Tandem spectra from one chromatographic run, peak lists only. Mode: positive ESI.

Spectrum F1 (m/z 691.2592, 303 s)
116.067, 9; 153.079, 10; 162.090, 8; 186.043, 12; 203.050, 10;
209.108, 9; 279.082, 10; 316.793, 11; 320.754, 10; 359.139, 10;
361.130, 11; 384.206, 10; 392.724, 8; 405.227, 11; 516.173, 10;
582.660, 8; 600.255, 10; 658.943, 10; 659.241, 15; 670.278, 9;
673.249, 14; 691.260, 100

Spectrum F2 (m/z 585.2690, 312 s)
80.932, 13; 104.027, 15; 185.065, 12; 217.818, 13; 231.917, 12;
263.204, 13; 299.160, 12; 303.144, 12; 365.138, 12; 372.993, 18;
412.151, 16; 467.719, 13; 478.315, 12; 483.201, 16; 507.197, 26;
524.261, 15; 525.255, 12; 527.739, 13; 549.239, 13; 582.324, 13;
583.281, 14; 585.271, 100

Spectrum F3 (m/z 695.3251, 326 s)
120.079, 7; 135.104, 8; 147.045, 6; 157.010, 6; 175.142, 7;
212.173, 7; 215.169, 7; 241.116, 7; 275.075, 7; 285.169, 7;
327.022, 8; 391.099, 8; 402.906, 7; 413.262, 8; 424.802, 8;
465.825, 7; 484.408, 7; 496.094, 8; 512.908, 6; 534.208, 7;
609.114, 7; 695.327, 100

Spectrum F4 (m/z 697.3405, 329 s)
80.939, 10; 121.087, 11; 123.071, 10; 125.084, 14; 162.130, 12;
168.030, 12; 241.193, 12; 252.802, 10; 255.283, 11; 261.247, 12;
276.028, 11; 296.813, 11; 332.190, 11; 401.184, 10; 402.227, 10;
415.256, 12; 468.674, 11; 496.727, 14; 590.474, 10; 695.120, 12;
695.326, 10; 697.342, 100

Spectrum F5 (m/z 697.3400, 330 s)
96.076, 5; 125.023, 5; 163.053, 6; 174.125, 5; 224.887, 6;
236.004, 6; 261.195, 5; 275.078, 5; 280.265, 7; 397.152, 6;
420.882, 5; 427.210, 5; 485.735, 6; 492.108, 5; 534.667, 5;
535.289, 10; 535.331, 5; 536.293, 6; 639.620, 6; 680.445, 5;
689.983, 5; 697.343, 100

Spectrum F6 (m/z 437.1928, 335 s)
117.063, 11; 118.061, 11; 120.079, 8; 134.009, 12; 161.051, 8;
163.030, 9; 171.025, 8; 178.080, 10; 181.085, 7; 190.840, 7;
215.087, 8; 228.055, 11; 231.182, 7; 291.043, 12; 298.092, 9;
299.040, 12; 303.138, 8; 309.032, 9; 355.269, 9; 364.280, 8;
434.273, 8; 437.191, 100

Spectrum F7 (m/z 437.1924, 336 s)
112.037, 11; 119.074, 7; 137.022, 7; 147.112, 7; 161.999, 7;
177.081, 6; 178.016, 7; 195.024, 8; 210.021, 10; 211.062, 7;
213.899, 7; 214.134, 7; 225.039, 6; 229.149, 7; 233.102, 9;
303.114, 17; 314.984, 7; 316.906, 7; 351.144, 8; 360.160, 7;
368.939, 7; 437.189, 100

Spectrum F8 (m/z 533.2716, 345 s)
97.053, 7; 131.072, 7; 132.089, 6; 135.095, 7; 140.064, 6;
147.047, 6; 155.073, 7; 160.107, 7; 161.132, 7; 165.083, 7;
173.122, 7; 181.095, 6; 187.059, 6; 188.142, 6; 188.980, 6;
216.190, 6; 292.775, 7; 329.926, 6; 347.218, 6; 358.182, 7;
360.126, 6; 533.272, 100

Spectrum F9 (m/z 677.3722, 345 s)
94.060, 14; 139.096, 14; 163.099, 14; 165.158, 17; 177.157, 28;
195.090, 16; 209.118, 14; 233.187, 13; 233.214, 15; 243.207, 36;
244.202, 16; 261.215, 40; 313.941, 16; 326.828, 13; 337.110, 13;
353.261, 17; 354.280, 14; 368.202, 15; 448.779, 13; 523.287, 14;
675.351, 100; 675.411, 13

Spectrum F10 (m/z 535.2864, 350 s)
95.073, 4; 99.045, 4; 133.087, 4; 157.077, 5; 169.114, 4;
185.035, 5; 192.977, 4; 201.108, 4; 234.196, 4; 241.177, 4;
241.202, 4; 269.083, 4; 277.139, 4; 292.924, 5; 331.176, 5;
346.129, 4; 374.254, 4; 462.514, 5; 464.744, 4; 475.025, 4;
526.981, 4; 535.285, 100

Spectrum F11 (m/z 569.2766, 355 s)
104.094, 9; 216.869, 13; 256.109, 10; 285.058, 10; 298.858, 12;
323.151, 10; 331.911, 11; 353.185, 10; 359.184, 11; 362.030, 13;
407.066, 9; 437.261, 10; 467.044, 9; 469.266, 9; 481.218, 9;
509.244, 20; 511.295, 15; 523.233, 10; 526.092, 9; 540.223, 9;
553.258, 9; 569.276, 100

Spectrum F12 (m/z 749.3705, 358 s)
119.072, 8; 130.061, 10; 143.075, 6; 145.034, 7; 163.058, 6;
185.095, 7; 186.124, 7; 195.110, 9; 213.126, 6; 218.194, 7;
262.180, 7; 311.243, 8; 313.248, 7; 328.083, 6; 405.235, 6;
420.270, 6; 421.126, 7; 587.312, 12; 589.382, 7; 665.890, 6;
691.268, 7; 749.371, 100

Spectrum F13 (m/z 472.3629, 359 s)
100.096, 11; 108.073, 7; 109.087, 8; 121.048, 7; 123.104, 8;
129.045, 9; 136.922, 10; 141.059, 8; 144.092, 17; 155.058, 9;
211.169, 7; 228.884, 8; 233.151, 7; 236.141, 20; 237.144, 8;
238.150, 7; 311.255, 11; 337.106, 8; 359.161, 7; 395.245, 7;
454.338, 12; 472.363, 100

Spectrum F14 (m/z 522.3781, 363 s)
62.884, 13; 100.091, 12; 105.072, 16; 133.090, 11; 142.071, 18;
149.130, 12; 181.101, 12; 185.128, 13; 203.172, 14; 205.146, 11;
221.070, 12; 236.144, 48; 251.117, 13; 277.090, 11; 303.965, 12;
352.133, 12; 353.178, 15; 369.211, 13; 382.976, 14; 423.120, 15;
505.355, 13; 522.378, 100

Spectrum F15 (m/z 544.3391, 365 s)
86.081, 10; 109.038, 11; 113.079, 9; 115.994, 9; 129.061, 9;
137.075, 8; 158.008, 11; 184.066, 100; 187.034, 10; 215.965, 9;
242.279, 20; 321.067, 14; 344.298, 9; 345.209, 9; 351.178, 9;
357.114, 8; 359.214, 8; 360.224, 8; 365.100, 11; 377.020, 11;
377.194, 9; 444.163, 10

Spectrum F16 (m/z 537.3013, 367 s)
104.093, 9; 116.052, 4; 137.117, 5; 165.077, 4; 171.116, 5;
178.159, 4; 182.102, 5; 185.032, 5; 186.040, 4; 187.015, 4;
215.133, 4; 225.158, 4; 244.206, 8; 337.103, 5; 391.154, 4;
418.247, 4; 433.089, 4; 468.101, 5; 477.490, 4; 480.243, 4;
531.958, 6; 537.302, 100

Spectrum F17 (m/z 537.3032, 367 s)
71.096, 4; 91.040, 3; 93.060, 4; 104.093, 9; 105.097, 4;
107.075, 4; 111.067, 5; 121.092, 4; 132.089, 6; 135.070, 4;
141.028, 4; 179.055, 4; 215.134, 4; 242.129, 4; 269.091, 4;
270.021, 4; 279.145, 4; 294.025, 4; 301.140, 4; 492.272, 4;
535.072, 4; 537.301, 100

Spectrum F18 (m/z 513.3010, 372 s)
104.090, 16; 104.114, 15; 122.089, 13; 123.031, 10; 132.093, 11;
133.078, 13; 147.011, 10; 185.036, 12; 242.844, 11; 243.201, 11;
256.851, 10; 311.055, 13; 326.770, 11; 327.773, 12; 327.989, 16;
337.103, 12; 378.198, 10; 386.720, 11; 433.201, 10; 510.370, 14;
511.189, 10; 513.301, 100

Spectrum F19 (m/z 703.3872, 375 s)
104.096, 14; 178.157, 14; 258.166, 11; 265.069, 12; 293.054, 12;
323.205, 13; 329.958, 11; 341.211, 12; 343.770, 14; 357.141, 20;
389.264, 16; 390.271, 10; 401.075, 11; 413.254, 12; 423.026, 14;
432.780, 13; 541.344, 11; 543.154, 12; 610.121, 14; 621.144, 11;
694.534, 13; 703.388, 100

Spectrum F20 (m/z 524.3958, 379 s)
91.042, 6; 117.059, 6; 134.097, 5; 135.110, 6; 144.092, 9;
145.094, 6; 149.123, 6; 150.120, 6; 159.107, 5; 175.134, 5;
236.143, 12; 237.149, 8; 291.702, 6; 299.161, 6; 328.120, 5;
358.879, 6; 368.936, 5; 371.154, 6; 406.201, 5; 505.365, 7;
522.390, 6; 524.395, 100

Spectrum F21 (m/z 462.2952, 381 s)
109.090, 9; 111.030, 11; 135.109, 9; 151.003, 10; 190.901, 8;
216.969, 6; 221.111, 8; 253.112, 7; 280.152, 8; 286.146, 7;
325.266, 7; 339.280, 18; 347.215, 7; 360.187, 7; 365.986, 10;
401.245, 7; 402.244, 7; 403.181, 10; 418.988, 7; 419.248, 100;
420.253, 22; 421.262, 12

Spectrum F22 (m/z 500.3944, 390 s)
100.097, 11; 111.107, 11; 112.071, 8; 129.043, 10; 145.094, 10;
163.986, 11; 188.197, 8; 209.028, 9; 215.037, 9; 235.037, 8;
236.140, 28; 257.936, 9; 271.948, 8; 311.150, 8; 321.204, 11;
339.344, 8; 387.127, 11; 388.293, 8; 437.191, 10; 460.137, 10;
498.373, 8; 500.392, 100

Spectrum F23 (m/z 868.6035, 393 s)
104.094, 8; 445.268, 22; 446.274, 2; 504.340, 100; 504.461, 5;
505.344, 28; 505.980, 2; 506.349, 12; 507.356, 2

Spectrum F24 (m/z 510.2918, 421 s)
98.080, 13; 104.094, 13; 124.928, 25; 135.116, 14; 164.080, 13;
167.970, 30; 182.975, 14; 186.057, 13; 187.940, 13; 199.025, 12;
221.108, 12; 226.014, 11; 251.924, 12; 371.145, 13; 371.176, 14;
393.236, 20; 449.238, 100; 450.241, 38; 476.200, 15; 497.338, 12;
508.384, 17; 510.290, 33

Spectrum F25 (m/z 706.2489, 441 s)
104.093, 21; 185.069, 8; 209.092, 10; 244.872, 9; 337.019, 10;
344.169, 8; 356.289, 9; 357.273, 8; 369.053, 9; 373.390, 8;
397.233, 9; 431.144, 10; 473.300, 44; 531.278, 11; 532.370, 100;
532.446, 9; 533.378, 26; 581.074, 9; 590.329, 12; 591.383, 8;
648.297, 8; 671.103, 8

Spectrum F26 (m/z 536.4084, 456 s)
67.948, 8; 96.908, 8; 104.092, 11; 112.099, 10; 130.113, 68;
131.115, 9; 131.980, 9; 184.066, 12; 196.863, 9; 210.081, 100;
280.129, 9; 282.276, 11; 283.272, 8; 328.098, 10; 369.031, 9;
384.698, 8; 391.123, 9; 395.190, 11; 430.277, 8; 447.290, 9;
457.357, 9; 536.410, 46

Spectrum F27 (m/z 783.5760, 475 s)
138.902, 7; 197.075, 7; 203.042, 6; 216.916, 5; 269.215, 5;
274.781, 5; 315.284, 6; 331.028, 7; 364.276, 6; 375.228, 14;
385.268, 9; 386.283, 9; 403.081, 6; 403.278, 100; 404.008, 6;
404.281, 28; 405.288, 10; 487.309, 6; 488.657, 6; 522.152, 10;
637.420, 26; 638.434, 14

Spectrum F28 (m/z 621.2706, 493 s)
95.077, 6; 104.090, 6; 109.053, 6; 251.151, 6; 446.205, 6;
529.218, 8; 531.237, 10; 532.238, 7; 533.257, 17; 535.253, 7;
549.253, 9; 559.242, 6; 561.249, 49; 562.254, 13; 563.254, 9;
590.240, 6; 592.260, 9; 593.272, 27; 594.276, 15; 595.281, 6;
619.239, 6; 621.269, 100

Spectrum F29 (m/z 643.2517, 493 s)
85.013, 9; 137.087, 7; 138.048, 8; 145.041, 9; 161.087, 7;
171.067, 8; 231.085, 7; 233.020, 7; 251.066, 7; 283.175, 8;
324.722, 7; 367.269, 8; 375.162, 7; 388.242, 7; 399.322, 7;
466.714, 8; 498.270, 7; 518.489, 7; 520.504, 10; 587.419, 7;
626.506, 7; 643.251, 100

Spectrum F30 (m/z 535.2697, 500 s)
121.089, 5; 124.930, 4; 218.132, 4; 325.194, 4; 433.194, 5;
433.241, 5; 434.251, 4; 435.259, 13; 436.265, 5; 444.385, 4;
447.220, 12; 448.213, 8; 459.271, 4; 463.285, 8; 498.305, 4;
506.232, 10; 507.270, 10; 508.278, 12; 515.242, 6; 516.245, 5;
526.489, 4; 535.269, 100

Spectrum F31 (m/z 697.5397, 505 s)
144.859, 11; 179.134, 11; 193.151, 13; 196.874, 10; 197.217, 11;
200.852, 11; 242.860, 11; 256.819, 10; 258.846, 11; 302.027, 11;
313.057, 13; 333.267, 10; 337.109, 29; 345.945, 11; 349.272, 100;
350.275, 38; 350.310, 12; 351.276, 11; 449.213, 14; 463.203, 10;
490.553, 10; 555.101, 11

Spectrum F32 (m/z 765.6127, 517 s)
135.130, 13; 168.033, 13; 184.067, 18; 254.818, 19; 256.815, 11;
283.830, 11; 316.765, 22; 372.743, 13; 388.724, 17; 402.294, 36;
403.300, 24; 413.991, 12; 430.755, 11; 461.375, 11; 486.663, 12;
552.491, 11; 555.771, 12; 557.990, 12; 604.573, 15; 604.658, 12;
606.559, 29; 765.617, 100

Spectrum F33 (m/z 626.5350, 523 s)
85.019, 15; 86.018, 11; 109.092, 12; 111.101, 11; 121.089, 11;
131.075, 12; 162.904, 12; 163.141, 21; 181.152, 11; 184.115, 12;
198.969, 11; 222.150, 12; 244.095, 11; 268.270, 13; 283.185, 27;
284.185, 11; 302.833, 11; 313.124, 11; 342.247, 10; 453.224, 15;
624.525, 11; 626.535, 100

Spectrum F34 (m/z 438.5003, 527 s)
85.087, 8; 119.076, 7; 121.056, 6; 177.152, 4; 182.009, 5;
198.857, 6; 200.081, 6; 200.855, 6; 203.025, 5; 214.248, 4;
218.036, 5; 224.009, 5; 242.276, 12; 254.134, 4; 268.973, 4;
270.324, 6; 305.141, 4; 321.163, 4; 350.184, 5; 395.174, 5;
395.407, 5; 438.501, 100

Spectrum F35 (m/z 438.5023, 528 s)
111.072, 4; 155.009, 6; 164.919, 5; 174.018, 5; 178.988, 5;
184.199, 5; 186.217, 5; 186.904, 4; 214.255, 4; 238.211, 4;
242.277, 12; 270.305, 4; 276.964, 4; 292.963, 4; 321.139, 6;
349.199, 4; 364.653, 4; 370.048, 3; 434.137, 3; 434.448, 3;
436.892, 3; 438.502, 100

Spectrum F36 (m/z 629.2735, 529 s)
112.040, 10; 167.049, 11; 197.067, 11; 223.056, 10; 242.848, 10;
281.045, 10; 283.182, 13; 285.006, 11; 286.004, 11; 297.084, 10;
299.053, 17; 314.780, 10; 342.015, 12; 355.067, 21; 356.067, 24;
359.031, 13; 360.814, 10; 373.092, 15; 388.098, 10; 430.077, 10;
626.524, 12; 629.275, 100

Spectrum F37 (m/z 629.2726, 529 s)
85.014, 13; 115.075, 16; 156.943, 15; 190.059, 19; 223.057, 27;
225.037, 24; 275.085, 13; 279.042, 11; 284.995, 23; 299.055, 24;
300.055, 23; 301.049, 12; 313.152, 14; 320.961, 14; 355.066, 37;
358.962, 11; 361.025, 13; 444.222, 13; 455.254, 11; 483.206, 13;
627.543, 13; 629.274, 100

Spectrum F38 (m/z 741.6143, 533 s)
140.057, 8; 149.123, 8; 168.030, 8; 196.855, 7; 362.823, 9;
364.822, 20; 365.790, 10; 365.834, 7; 369.779, 23; 370.737, 15;
372.735, 7; 372.757, 7; 380.315, 22; 381.319, 18; 417.926, 6;
419.821, 6; 420.794, 11; 422.775, 12; 473.796, 8; 704.639, 8;
723.009, 7; 741.609, 100

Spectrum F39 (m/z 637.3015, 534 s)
79.042, 24; 85.014, 26; 97.091, 31; 123.106, 26; 157.112, 25;
165.118, 26; 168.028, 24; 177.164, 29; 195.167, 28; 233.032, 28;
233.102, 25; 297.204, 37; 356.281, 26; 435.210, 29; 463.348, 24;
513.223, 31; 545.253, 62; 545.360, 28; 563.261, 35; 573.252, 32;
605.268, 100; 637.298, 64

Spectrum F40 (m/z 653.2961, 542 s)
109.090, 13; 172.132, 12; 208.115, 12; 313.779, 12; 325.198, 13;
349.206, 12; 374.716, 12; 465.225, 15; 480.248, 38; 503.250, 18;
535.272, 25; 536.271, 26; 579.260, 100; 580.259, 34; 581.268, 25;
593.269, 17; 594.285, 18; 595.289, 20; 621.274, 18; 622.268, 29;
635.885, 15; 653.297, 92

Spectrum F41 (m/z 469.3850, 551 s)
50.997, 12; 82.932, 10; 86.046, 11; 124.928, 9; 138.911, 7;
150.091, 8; 170.013, 9; 179.132, 10; 184.887, 7; 195.065, 10;
197.125, 7; 239.984, 8; 240.255, 12; 251.126, 7; 279.158, 8;
285.162, 7; 289.028, 7; 417.381, 7; 427.308, 9; 466.534, 22;
467.535, 31; 469.386, 100

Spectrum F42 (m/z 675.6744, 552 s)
83.074, 12; 97.092, 11; 109.092, 11; 114.081, 10; 129.077, 11;
137.122, 10; 143.120, 10; 153.153, 10; 164.141, 11; 176.035, 11;
193.185, 10; 197.081, 11; 210.929, 10; 282.283, 10; 321.315, 25;
322.316, 19; 337.100, 100; 338.337, 48; 339.106, 16; 339.171, 11;
339.340, 16; 467.113, 10

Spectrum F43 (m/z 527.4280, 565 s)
63.084, 10; 103.999, 13; 148.006, 10; 150.062, 14; 164.106, 13;
173.070, 11; 203.113, 15; 218.918, 9; 233.063, 11; 236.138, 13;
265.179, 9; 283.262, 9; 300.110, 9; 313.300, 11; 367.822, 10;
379.077, 12; 386.474, 9; 431.668, 13; 466.543, 10; 485.249, 11;
495.391, 10; 527.430, 100

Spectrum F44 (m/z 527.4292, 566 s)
140.894, 13; 168.038, 15; 176.057, 13; 184.882, 14; 204.052, 11;
213.963, 14; 227.171, 11; 240.231, 12; 264.972, 11; 268.100, 11;
291.098, 11; 313.054, 14; 337.103, 13; 338.122, 15; 346.197, 14;
371.158, 14; 449.249, 14; 469.208, 13; 482.381, 14; 513.404, 11;
525.369, 15; 527.429, 100

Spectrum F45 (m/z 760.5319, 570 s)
192.103, 8; 254.816, 8; 256.815, 13; 258.813, 11; 275.919, 10;
309.833, 10; 312.779, 10; 314.780, 8; 353.204, 9; 372.752, 11;
385.749, 9; 413.250, 11; 423.224, 8; 430.694, 12; 432.695, 8;
481.185, 8; 488.669, 9; 490.652, 20; 548.612, 15; 637.721, 11;
642.766, 8; 760.532, 100

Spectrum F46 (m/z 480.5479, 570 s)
104.096, 24; 150.996, 11; 154.023, 9; 162.896, 9; 166.040, 10;
184.061, 13; 185.880, 11; 214.091, 13; 233.066, 11; 256.294, 16;
261.067, 10; 270.318, 12; 288.157, 9; 337.107, 17; 337.968, 16;
346.781, 14; 360.198, 10; 423.223, 20; 424.186, 9; 441.308, 11;
448.034, 9; 480.550, 100

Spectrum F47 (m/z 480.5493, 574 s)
80.932, 7; 97.088, 8; 104.090, 6; 112.044, 7; 116.014, 6;
121.089, 8; 131.054, 6; 151.025, 6; 181.074, 6; 184.884, 11;
188.942, 6; 242.275, 5; 249.001, 5; 253.045, 7; 256.300, 7;
309.099, 7; 335.168, 5; 393.158, 5; 417.857, 5; 418.439, 6;
423.222, 6; 480.551, 100

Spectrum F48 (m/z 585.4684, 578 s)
103.024, 10; 109.059, 14; 138.129, 12; 173.150, 9; 190.097, 9;
196.856, 13; 198.857, 13; 256.812, 13; 338.096, 11; 371.145, 9;
375.963, 13; 379.277, 11; 423.021, 13; 428.472, 10; 439.316, 15;
441.286, 13; 443.338, 10; 456.187, 13; 459.321, 10; 459.360, 9;
550.231, 9; 585.467, 100

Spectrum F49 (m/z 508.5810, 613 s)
98.905, 12; 103.993, 14; 142.151, 12; 147.107, 13; 162.004, 15;
167.034, 13; 184.895, 13; 193.071, 13; 281.097, 12; 282.292, 11;
284.330, 13; 287.169, 19; 298.352, 12; 307.974, 13; 318.790, 13;
336.801, 18; 348.708, 13; 493.418, 12; 505.342, 11; 506.344, 12;
506.599, 16; 508.579, 100

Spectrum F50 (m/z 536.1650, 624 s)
134.846, 11; 147.060, 10; 149.034, 49; 151.032, 20; 162.045, 11;
167.047, 17; 184.093, 12; 190.007, 11; 242.158, 11; 256.820, 12;
265.153, 11; 281.046, 43; 282.042, 11; 282.276, 28; 299.056, 100;
300.065, 30; 301.057, 26; 302.097, 11; 322.369, 10; 344.971, 15;
345.979, 14; 415.031, 33

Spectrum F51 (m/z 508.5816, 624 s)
133.076, 11; 167.120, 10; 168.036, 9; 171.028, 9; 177.100, 10;
196.859, 8; 217.083, 9; 227.192, 10; 256.304, 9; 258.815, 9;
270.312, 9; 281.285, 9; 329.154, 9; 337.109, 8; 348.947, 10;
368.127, 8; 407.203, 8; 434.050, 8; 448.216, 11; 469.374, 9;
506.594, 9; 508.578, 100

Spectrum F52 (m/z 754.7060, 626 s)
151.067, 17; 240.111, 16; 254.819, 19; 256.813, 16; 258.811, 19;
316.782, 17; 332.741, 19; 372.736, 38; 374.729, 19; 376.731, 18;
378.729, 28; 381.762, 16; 425.739, 22; 427.736, 22; 428.761, 26;
429.733, 19; 430.698, 70; 432.692, 100; 434.695, 92; 485.696, 24;
486.657, 33; 488.654, 80

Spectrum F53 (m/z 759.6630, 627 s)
254.818, 44; 256.816, 36; 258.810, 34; 314.776, 37; 328.983, 21;
333.045, 20; 361.856, 22; 370.741, 28; 372.739, 36; 374.739, 43;
378.724, 20; 430.689, 42; 432.689, 78; 434.691, 30; 443.710, 22;
488.652, 89; 489.267, 21; 489.683, 25; 546.613, 92; 548.614, 100;
550.608, 33; 550.702, 22

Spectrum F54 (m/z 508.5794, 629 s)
122.936, 14; 198.103, 12; 208.884, 12; 220.104, 13; 249.164, 12;
270.298, 15; 281.304, 12; 284.326, 13; 288.174, 13; 311.132, 14;
311.181, 15; 335.793, 12; 349.143, 13; 387.204, 12; 417.207, 12;
455.228, 14; 455.309, 12; 460.055, 15; 469.211, 14; 469.368, 13;
505.335, 13; 508.581, 100

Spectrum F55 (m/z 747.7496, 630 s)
254.821, 29; 256.809, 22; 273.100, 21; 312.779, 26; 314.777, 39;
316.771, 29; 318.772, 21; 367.772, 39; 369.774, 21; 370.737, 51;
371.777, 29; 372.737, 48; 374.734, 73; 423.735, 23; 425.743, 42;
427.737, 52; 428.696, 100; 430.698, 75; 432.690, 98; 477.776, 20;
478.744, 21; 479.677, 23

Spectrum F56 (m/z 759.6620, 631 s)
143.096, 24; 198.852, 33; 254.824, 43; 256.814, 84; 256.883, 23;
258.810, 25; 370.742, 32; 374.729, 28; 376.732, 28; 384.947, 25;
388.708, 38; 428.701, 27; 430.693, 71; 432.692, 88; 434.688, 23;
436.683, 26; 488.656, 52; 511.405, 24; 544.615, 24; 546.610, 42;
548.613, 100; 550.607, 30

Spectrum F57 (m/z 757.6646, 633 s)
116.035, 11; 124.074, 11; 218.912, 11; 233.024, 18; 254.821, 11;
258.815, 23; 267.157, 11; 347.274, 10; 372.735, 22; 411.200, 11;
428.698, 12; 430.697, 42; 432.692, 29; 434.690, 41; 436.684, 19;
440.748, 11; 486.657, 12; 488.654, 100; 490.651, 75; 544.612, 14;
546.615, 29; 548.606, 20

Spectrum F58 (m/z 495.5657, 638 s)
100.065, 78; 115.065, 100; 192.114, 92; 196.049, 54; 224.080, 99;
235.128, 47; 252.988, 51; 257.259, 49; 270.305, 67; 275.114, 66;
290.918, 72; 295.093, 64; 317.168, 67; 318.065, 47; 349.195, 64;
350.292, 59; 370.185, 58; 380.126, 53; 413.327, 80; 441.211, 61;
493.035, 53; 495.566, 94

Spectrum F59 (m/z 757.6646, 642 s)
196.859, 18; 254.820, 35; 256.815, 12; 258.816, 20; 314.777, 16;
355.077, 13; 372.731, 20; 374.731, 31; 430.693, 47; 432.691, 24;
434.688, 40; 436.687, 15; 485.691, 32; 486.651, 15; 487.694, 15;
488.653, 74; 489.675, 18; 490.652, 100; 543.654, 17; 544.612, 22;
546.609, 34; 548.616, 16

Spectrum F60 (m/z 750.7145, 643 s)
243.278, 13; 254.819, 14; 370.733, 22; 371.771, 13; 372.736, 22;
374.733, 66; 376.732, 23; 402.969, 12; 425.744, 18; 427.740, 26;
428.703, 64; 430.693, 100; 432.695, 45; 434.685, 19; 436.686, 16;
481.701, 20; 482.741, 22; 483.701, 32; 485.693, 25; 486.656, 12;
487.686, 22; 488.657, 19

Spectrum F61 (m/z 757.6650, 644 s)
254.819, 18; 256.816, 35; 283.185, 13; 314.775, 18; 370.745, 21;
372.735, 23; 374.734, 24; 376.725, 15; 428.693, 15; 430.693, 21;
432.694, 44; 434.692, 28; 486.652, 33; 487.687, 11; 488.655, 53;
489.684, 16; 490.651, 100; 492.651, 43; 505.319, 13; 546.613, 30;
548.603, 24; 701.549, 11

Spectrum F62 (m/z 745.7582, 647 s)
235.122, 13; 254.817, 15; 256.814, 38; 314.776, 14; 367.774, 31;
369.781, 25; 370.738, 22; 371.777, 27; 372.735, 100; 374.735, 33;
376.726, 15; 400.753, 14; 422.784, 14; 425.744, 33; 427.740, 32;
428.698, 55; 429.730, 18; 430.692, 19; 441.314, 14; 478.752, 18;
480.740, 16; 510.560, 24

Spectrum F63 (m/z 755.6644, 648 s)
198.863, 20; 254.823, 27; 254.860, 12; 256.814, 21; 258.811, 12;
302.712, 12; 374.734, 17; 428.695, 13; 430.695, 67; 432.691, 100;
434.687, 25; 436.689, 19; 485.696, 16; 486.658, 30; 487.708, 18;
488.655, 96; 490.652, 66; 492.651, 32; 519.266, 19; 544.616, 21;
546.614, 20; 753.430, 12

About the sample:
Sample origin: Porites
Instrument: maXis
Study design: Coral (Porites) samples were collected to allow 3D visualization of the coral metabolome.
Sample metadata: material: coral tissue
Study: 3D Coral Metabolomics
Repository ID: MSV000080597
